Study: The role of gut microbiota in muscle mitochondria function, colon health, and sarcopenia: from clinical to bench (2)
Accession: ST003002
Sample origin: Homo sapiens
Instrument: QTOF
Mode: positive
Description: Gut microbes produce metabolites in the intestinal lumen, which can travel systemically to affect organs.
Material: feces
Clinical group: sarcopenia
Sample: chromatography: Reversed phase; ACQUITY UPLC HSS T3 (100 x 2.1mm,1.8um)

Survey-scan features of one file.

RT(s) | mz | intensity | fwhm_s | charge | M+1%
254 | 381.197 | 2.7e2 | 2 | - | -
254 | 253.143 | 6.7e2 | 28 | - | -
254 | 389.168 | 3.7e2 | 2 | - | -
254 | 130.159 | 2.7e2 | 5 | - | -
255 | 525.243 | 1.5e3 | 2 | - | -
255 | 421.219 | 6.3e2 | 5 | - | -
255 | 187.064 | 4.5e2 | 28 | - | -
255 | 299.164 | 1.4e3 | 3 | - | -
255 | 169.101 | 5.4e2 | 2 | - | -
255 | 565.299 | 5.2e2 | 3 | - | -
255 | 293.185 | 4.0e2 | 3 | - | -
255 | 579.349 | 3.3e2 | 7 | - | -
255 | 277.141 | 3.2e2 | 7 | - | -
255 | 209.117 | 2.9e2 | 4 | - | -
255 | 225.146 | 2.9e2 | 6 | - | -
256 | 667.332 | 9.8e2 | 3 | - | -
256 | 299.011 | 4.5e2 | 2 | - | -
256 | 251.126 | 4.1e2 | 27 | - | -
256 | 591.315 | 3.3e2 | 5 | - | -
256 | 312.144 | 1.4e3 | 3 | - | -
256 | 141.023 | 9.2e2 | 3 | - | -
256 | 198.112 | 7.9e2 | 3 | - | -
256 | 334.165 | 6.6e2 | 3 | - | -
256 | 353.169 | 5.7e2 | 2 | - | -
256 | 334.126 | 4.8e2 | 2 | - | -
256 | 239.163 | 4.8e2 | 38 | - | -
256 | 182.049 | 4.7e2 | 2 | - | -
256 | 581.363 | 4.5e2 | 10 | - | -
256 | 223.025 | 3.6e2 | 2 | - | -
257 | 311.156 | 5.4e2 | 2 | - | -
257 | 87.044 | 3.3e2 | 5 | - | -
258 | 263.175 | 7.1e2 | 3 | - | -
258 | 408.084 | 5.9e2 | 3 | - | -
258 | 100.076 | 3.0e2 | 4 | - | -
259 | 490.231 | 3.8e2 | 3 | - | -
260 | 332.205 | 3.0e2 | 8 | - | -
260 | 341.188 | 2.7e2 | 3 | - | -
260 | 376.259 | 1.4e3 | 4 | 1 | 29
260 | 57.071 | 4.7e2 | 7 | - | -
260 | 498.259 | 3.1e2 | 3 | - | -
261 | 264.075 | 4.8e2 | 5 | - | -
261 | 405.245 | 4.4e2 | 5 | - | -
261 | 201.087 | 3.7e2 | 3 | - | -
261 | 55.054 | 5.7e2 | 9 | - | -
261 | 305.149 | 3.6e2 | 2 | - | -
262 | 323.196 | 1.4e3 | 5 | 1 | 19
262 | 245.123 | 4.1e2 | 5 | - | -
262 | 365.195 | 3.2e2 | 3 | - | -
262 | 194.118 | 5.4e2 | 3 | - | -
262 | 101.096 | 4.2e2 | 8 | - | -
263 | 453.249 | 1.5e3 | 4 | - | -
263 | 83.086 | 5.5e2 | 10 | - | -
263 | 397.211 | 9.1e2 | 10 | - | -
263 | 697.339 | 8.4e2 | 2 | - | -
263 | 243.206 | 4.8e2 | 2 | - | -
263 | 375.130 | 4.7e2 | 2 | - | -
263 | 383.203 | 2.8e2 | 5 | - | -
264 | 468.305 | 4.5e2 | 6 | - | -
265 | 483.260 | 4.5e2 | 3 | - | -
265 | 451.233 | 3.5e2 | 2 | - | -
265 | 211.133 | 6.2e2 | 5 | - | -
265 | 492.245 | 5.5e2 | 3 | - | -
265 | 221.116 | 4.3e2 | 7 | - | -
265 | 523.227 | 3.0e2 | 2 | - | -
266 | 507.255 | 1.6e3 | 3 | - | -
266 | 502.300 | 7.7e2 | 2 | - | -
266 | 579.348 | 3.5e2 | 7 | - | -
266 | 335.196 | 1.1e3 | 3 | - | -
266 | 808.447 | 9.7e2 | 2 | - | -
266 | 375.189 | 7.2e2 | 6 | - | -
266 | 94.041 | 4.0e2 | 24 | - | -
266 | 608.314 | 3.1e2 | 5 | - | -
266 | 315.160 | 2.8e2 | 2 | - | -
266 | 303.170 | 2.6e2 | 4 | - | -
267 | 377.146 | 1.3e3 | 3 | - | -
267 | 136.076 | 1.1e3 | 3 | - | -
267 | 592.346 | 8.3e2 | 3 | - | -
267 | 667.332 | 4.6e2 | 3 | - | -
267 | 87.044 | 3.4e2 | 3 | - | -
267 | 348.144 | 3.9e2 | 2 | - | -
268 | 455.264 | 1.6e3 | 3 | 1 | 25
268 | 314.160 | 1.1e3 | 7 | - | -
268 | 320.170 | 4.6e2 | 3 | - | -
268 | 336.142 | 4.0e2 | 5 | - | -
268 | 99.980 | 3.7e2 | 8 | - | -
268 | 130.159 | 3.1e2 | 6 | - | -
268 | 355.185 | 1.1e3 | 3 | - | -
269 | 333.180 | 7.8e2 | 6 | - | -
269 | 220.127 | 1.5e3 | 3 | - | -
269 | 275.109 | 1.1e3 | 3 | - | -
269 | 176.103 | 5.8e2 | 2 | - | -
269 | 163.093 | 5.8e2 | 3 | - | -
269 | 446.259 | 4.9e2 | 2 | - | -
269 | 495.281 | 4.1e2 | 2 | - | -
269 | 135.098 | 3.6e2 | 2 | - | -
269 | 485.274 | 3.4e2 | 2 | - | -
270 | 383.201 | 3.4e2 | 2 | - | -
271 | 306.264 | 4.3e2 | 3 | - | -
271 | 239.126 | 4.1e2 | 5 | - | -
271 | 281.174 | 3.4e2 | 8 | - | -
271 | 357.181 | 1.3e3 | 4 | - | -
271 | 277.141 | 3.1e2 | 10 | - | -
272 | 256.964 | 9.1e2 | 27 | - | -
272 | 337.162 | 4.4e2 | 11 | - | -
272 | 332.206 | 3.9e2 | 9 | - | -
272 | 641.351 | 3.4e2 | 2 | - | -
272 | 267.158 | 3.1e2 | 3 | - | -
272 | 398.243 | 2.6e2 | 2 | - | -
272 | 262.981 | 2.3e2 | 4 | - | -
272 | 491.261 | 1.4e3 | 3 | 1 | 31
272 | 113.060 | 2.7e2 | 3 | - | -
272 | 199.133 | 2.7e2 | 3 | - | -
272 | 95.049 | 2.6e2 | 4 | - | -
273 | 367.214 | 9.7e2 | 2 | - | -
273 | 565.369 | 4.0e2 | 15 | - | -
273 | 193.122 | 3.7e2 | 3 | - | -
273 | 349.199 | 3.6e2 | 14 | - | -
273 | 362.251 | 3.3e2 | 2 | - | -
273 | 291.195 | 3.3e2 | 5 | - | -
273 | 365.194 | 3.1e2 | 6 | - | -
273 | 123.081 | 2.8e2 | 2 | - | -
273 | 607.311 | 1.6e3 | 5 | 1 | 35
273 | 227.127 | 3.7e2 | 14 | - | -
273 | 197.117 | 3.5e2 | 5 | - | -
273 | 307.158 | 3.4e2 | 2 | - | -
273 | 241.144 | 3.0e2 | 3 | - | -
273 | 309.169 | 3.0e2 | 3 | - | -
273 | 265.143 | 2.8e2 | 4 | - | -
274 | 309.206 | 8.3e2 | 9 | - | -
274 | 560.273 | 6.3e2 | 3 | - | -
274 | 195.138 | 5.6e2 | 14 | - | -
274 | 251.125 | 4.6e2 | 18 | - | -
274 | 213.148 | 3.3e2 | 7 | - | -
274 | 102.969 | 3.1e2 | 13 | - | -
274 | 127.076 | 3.1e2 | 4 | - | -
274 | 311.146 | 2.6e2 | 2 | - | -
274 | 639.301 | 8.9e2 | 5 | - | -
274 | 371.158 | 6.2e2 | 3 | - | -
274 | 349.176 | 5.6e2 | 3 | - | -
274 | 581.363 | 4.4e2 | 14 | - | -
274 | 95.085 | 3.5e2 | 7 | - | -
274 | 225.148 | 3.1e2 | 5 | - | -
275 | 224.092 | 9.6e2 | 3 | - | -
275 | 374.290 | 3.8e2 | 5 | - | -
275 | 579.348 | 3.7e2 | 8 | - | -
275 | 221.116 | 3.5e2 | 2 | - | -
275 | 219.137 | 3.1e2 | 5 | - | -
275 | 184.096 | 7.6e2 | 4 | - | -
275 | 589.300 | 4.0e2 | 5 | - | -
275 | 667.365 | 3.9e2 | 2 | - | -
275 | 156.101 | 3.7e2 | 3 | - | -
275 | 99.044 | 3.1e2 | 9 | - | -
276 | 168.102 | 1.5e3 | 3 | - | -
276 | 196.097 | 7.7e2 | 5 | - | -
276 | 373.173 | 7.3e2 | 10 | - | -
276 | 377.170 | 6.7e2 | 3 | - | -
276 | 257.009 | 6.6e2 | 4 | - | -
276 | 212.091 | 5.5e2 | 2 | - | -
276 | 337.132 | 5.0e2 | 2 | - | -
276 | 108.081 | 4.5e2 | 3 | - | -
276 | 361.155 | 4.5e2 | 3 | - | -
276 | 339.187 | 4.2e2 | 5 | - | -
276 | 255.159 | 3.7e2 | 13 | - | -
276 | 301.118 | 3.4e2 | 2 | - | -
276 | 369.202 | 1.4e3 | 3 | - | -
276 | 175.006 | 1.3e3 | 4 | - | -
276 | 235.027 | 1.2e3 | 4 | - | -
276 | 333.041 | 9.2e2 | 3 | - | -
276 | 194.081 | 9.0e2 | 3 | - | -
276 | 391.183 | 8.6e2 | 3 | - | -
276 | 233.048 | 4.7e2 | 3 | - | -
276 | 332.996 | 3.3e2 | 3 | - | -
276 | 409.026 | 3.2e2 | 2 | - | -
277 | 357.119 | 1.6e3 | 3 | - | -
277 | 301.155 | 1.2e3 | 3 | - | -
277 | 166.086 | 1.0e3 | 3 | - | -
277 | 663.334 | 9.9e2 | 2 | - | -
277 | 621.327 | 9.4e2 | 2 | - | -
277 | 675.276 | 5.9e2 | 2 | - | -
277 | 563.353 | 4.1e2 | 12 | - | -
277 | 245.116 | 4.0e2 | 3 | - | -
277 | 133.086 | 3.7e2 | 3 | - | -
277 | 180.102 | 1.4e3 | 4 | - | -
277 | 325.152 | 1.1e3 | 4 | - | -
277 | 641.316 | 6.6e2 | 4 | - | -
278 | 87.044 | 3.7e2 | 10 | - | -
278 | 151.096 | 7.3e2 | 5 | - | -
279 | 200.129 | 8.7e2 | 2 | - | -
279 | 82.999 | 2.8e2 | 2 | - | -
280 | 629.267 | 9.5e2 | 3 | 1 | 38
280 | 173.961 | 3.5e2 | 3 | - | -
280 | 99.980 | 3.2e2 | 3 | - | -
281 | 316.144 | 7.3e2 | 5 | - | -
281 | 183.078 | 5.4e2 | 3 | - | -
281 | 205.060 | 4.0e2 | 2 | - | -
282 | 519.295 | 5.1e2 | 10 | - | -
284 | 317.151 | 3.7e2 | 6 | - | -
284 | 267.121 | 4.5e2 | 3 | - | -
285 | 303.134 | 1.4e3 | 3 | - | -
285 | 633.297 | 1.0e3 | 5 | 1 | 46
